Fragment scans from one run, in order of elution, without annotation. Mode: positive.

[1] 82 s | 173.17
strong (>30%): 131.1091 141.1463 155.0478
medium (5-30%): 74.0019 109.1244 113.0195 128.0160 142.8953 145.1032
weak (<5%): 87.1002

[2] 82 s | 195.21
strong (>30%): 134.9339 163.0273 177.1395
medium (5-30%): 83.0591 110.0526 125.0243 136.0417 137.0560 158.9310 162.1880

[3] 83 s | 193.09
strong (>30%): 135.0649 161.1925 175.0878
medium (5-30%): 130.9744 149.1116 151.0642 163.8915 164.9071
weak (<5%): 68.9000 119.1358

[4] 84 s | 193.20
strong (>30%): 135.0989 161.1606 175.1971
medium (5-30%): 108.0868 137.0554 149.1746 151.0116 165.1219 166.1205 168.8848

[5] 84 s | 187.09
strong (>30%): 128.9692 145.1554 155.0442 169.1519
medium (5-30%): 127.1216 138.1454 141.1314 159.1168 171.9688
weak (<5%): 105.1204

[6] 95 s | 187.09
strong (>30%): 129.0141 155.1845 158.9874 169.1225
medium (5-30%): 129.9584 131.0870 145.0738
weak (<5%): 143.0231

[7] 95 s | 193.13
strong (>30%): 135.0518 147.0962 175.0727
medium (5-30%): 114.9195 131.0649 149.0123 154.1453 161.1417 165.2086 176.0596

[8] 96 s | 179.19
strong (>30%): 121.0196 134.9097 137.0900 146.8951 151.0977 161.0625
medium (5-30%): 62.9372 108.0908 149.9902 162.1854

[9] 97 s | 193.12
strong (>30%): 133.1077 135.0775 161.0341 175.0949
medium (5-30%): 92.9746 139.1489 143.0934 149.1569 151.1348 175.9005

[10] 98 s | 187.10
strong (>30%): 129.0276 155.1262 159.1319
medium (5-30%): 81.0344 145.1200 151.1630 158.1390 167.1567 169.1304 172.1883

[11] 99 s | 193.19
strong (>30%): 135.0269 161.0513 175.1619
medium (5-30%): 104.9743 108.0315 131.0309 133.0755 148.8770 165.2144 176.1183

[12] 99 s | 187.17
strong (>30%): 128.9276 155.1878
medium (5-30%): 129.9067 160.0753 169.0625
weak (<5%): 143.0899

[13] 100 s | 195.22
strong (>30%): 135.0821 163.1704 177.1517
medium (5-30%): 95.0517 131.0706 135.9556 139.0919 154.0855
weak (<5%): 79.1026 178.0722

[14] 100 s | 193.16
strong (>30%): 135.0455 151.1821 161.0599 175.1643
medium (5-30%): 108.0313 148.8102 165.1385
weak (<5%): 95.0929

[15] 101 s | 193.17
strong (>30%): 135.0786 149.1440 161.0947 175.1231
medium (5-30%): 104.9779 131.0796 132.9355 137.1402 151.0517 165.0490

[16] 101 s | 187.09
strong (>30%): 128.9099 155.1180 159.0794 170.8315
medium (5-30%): 124.9785 128.1288 131.1682 145.0814 163.0955 168.9416

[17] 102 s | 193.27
strong (>30%): 135.0880 161.1002
medium (5-30%): 121.0497 133.1650 147.1373 148.9984 163.2106 164.9737 175.1810 177.9861

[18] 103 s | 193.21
strong (>30%): 135.0636 161.1312 165.1670 175.0937
medium (5-30%): 150.1711 151.1407 163.1571
weak (<5%): 62.9212 107.0867 119.0842

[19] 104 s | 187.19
strong (>30%): 128.9411 155.0406 169.1183
medium (5-30%): 127.1366 170.0799

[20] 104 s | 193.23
strong (>30%): 132.9659 135.0587 161.1333 165.1622 175.1085
medium (5-30%): 109.0395 129.0761 148.9154 151.1437 178.1246

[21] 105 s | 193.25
strong (>30%): 131.1390 135.1045 149.0781 165.0836 175.1012
medium (5-30%): 119.0888 133.1161 147.0554 151.0435 166.0515

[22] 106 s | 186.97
strong (>30%): 128.9028 155.0516 168.9771
medium (5-30%): 95.9564 99.1016 118.0579 127.0006 150.1612 159.0758 172.0713

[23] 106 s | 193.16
strong (>30%): 133.1580 135.0180 161.0773 175.0813
medium (5-30%): 118.9866 137.0006 149.0578 150.9293 163.0361 165.1227

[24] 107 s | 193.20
strong (>30%): 133.1744 135.0398 161.0840 175.1669
medium (5-30%): 105.0522 131.1133 133.8994 154.9944 163.2022
weak (<5%): 176.1256

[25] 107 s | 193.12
strong (>30%): 135.0360 161.1133
medium (5-30%): 132.9475 149.1552
weak (<5%): 108.0020 176.2061 178.1698

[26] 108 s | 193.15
strong (>30%): 134.9932 149.1797 161.0636 165.0680 175.1747 178.0959
medium (5-30%): 78.9118 119.9990 132.9319 147.0127

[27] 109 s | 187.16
strong (>30%): 128.9563 155.0602 159.1360
medium (5-30%): 88.9864 121.0758 127.1672 131.1226 141.0435 143.1579 169.1360

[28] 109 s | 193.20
strong (>30%): 135.1236
medium (5-30%): 83.0965 91.0781 107.9232 147.0899 149.1048 152.0385 160.9845 165.1637 175.2171

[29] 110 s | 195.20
strong (>30%): 135.1305
medium (5-30%): 122.0313 136.0137 136.9848 139.1161 149.0747 150.9932 177.1271 180.2027
weak (<5%): 98.0633

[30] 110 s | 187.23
strong (>30%): 128.8244 155.0740
medium (5-30%): 96.0134 145.0251 151.0696 159.1598 160.0199 168.9992
weak (<5%): 90.9311 154.0090

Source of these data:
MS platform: LTQ XL
Run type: blank
Method: LTQ XL
Title: SIO Pierwater Marine DOM extract by PPL Resin
Keywords: Marine DOM
